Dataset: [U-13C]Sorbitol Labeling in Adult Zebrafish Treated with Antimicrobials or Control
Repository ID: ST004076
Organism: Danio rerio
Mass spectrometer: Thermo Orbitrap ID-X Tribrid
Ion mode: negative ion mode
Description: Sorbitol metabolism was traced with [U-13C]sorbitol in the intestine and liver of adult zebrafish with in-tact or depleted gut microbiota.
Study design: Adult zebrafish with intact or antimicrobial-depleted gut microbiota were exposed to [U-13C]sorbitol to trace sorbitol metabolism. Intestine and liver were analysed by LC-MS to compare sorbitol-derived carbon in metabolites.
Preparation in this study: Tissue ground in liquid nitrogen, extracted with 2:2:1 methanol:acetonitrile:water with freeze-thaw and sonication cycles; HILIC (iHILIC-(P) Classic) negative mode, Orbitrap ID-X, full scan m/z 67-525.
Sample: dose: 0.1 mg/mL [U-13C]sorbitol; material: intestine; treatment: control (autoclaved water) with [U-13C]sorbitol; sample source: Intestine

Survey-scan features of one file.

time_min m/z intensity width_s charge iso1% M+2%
2.01 296.096 1.1e4 4 - - -
2.01 352.213 8.6e3 4 - - -
2.01 483.116 8.4e3 4 - - -
2.01 531.263 5.5e4 14 - - -
2.01 478.294 2.6e4 13 - - -
2.01 316.122 2.1e4 7 - - -
2.01 543.300 2.1e4 6 - - -
2.01 132.951 2.0e4 17 - - -
2.01 99.009 1.3e4 8 - - -
2.01 265.094 1.3e4 6 - - -
2.01 288.055 1.0e4 3 - - -
2.01 94.990 9.7e3 7 - - -
2.01 391.198 9.1e3 4 - - -
2.01 96.960 8.4e3 7 - - -
2.02 532.279 7.7e4 12 - - -
2.02 531.256 4.6e4 13 - - -
2.02 613.303 4.2e4 20 1 38 -
2.02 409.236 2.5e4 11 - - -
2.02 180.033 2.3e4 2 - - -
2.02 531.686 1.6e4 11 - - -
2.02 259.580 1.6e4 7 - - -
2.02 370.169 1.5e4 15 - - -
2.02 605.406 1.5e4 6 - - -
2.02 412.179 1.3e4 12 - - -
2.02 531.818 1.1e4 3 - - -
2.02 278.106 9.8e3 15 - - -
2.02 95.951 8.7e3 7 - - -
2.02 116.035 8.4e3 10 - - -
2.02 269.249 8.2e3 7 - - -
2.02 169.017 7.8e3 7 - - -
2.02 424.216 7.4e3 7 - - -
2.02 120.035 7.4e3 4 - - -
2.02 99.926 6.8e3 6 - - -
2.03 452.278 8.8e4 25 1 33 -
2.03 143.035 4.5e4 20 - - -
2.03 247.044 4.4e4 12 - - -
2.03 119.037 4.2e4 12 - - -
2.03 397.187 3.9e4 18 1 28 -
2.03 531.351 3.9e4 8 - - -
2.03 339.200 3.3e4 18 - - -
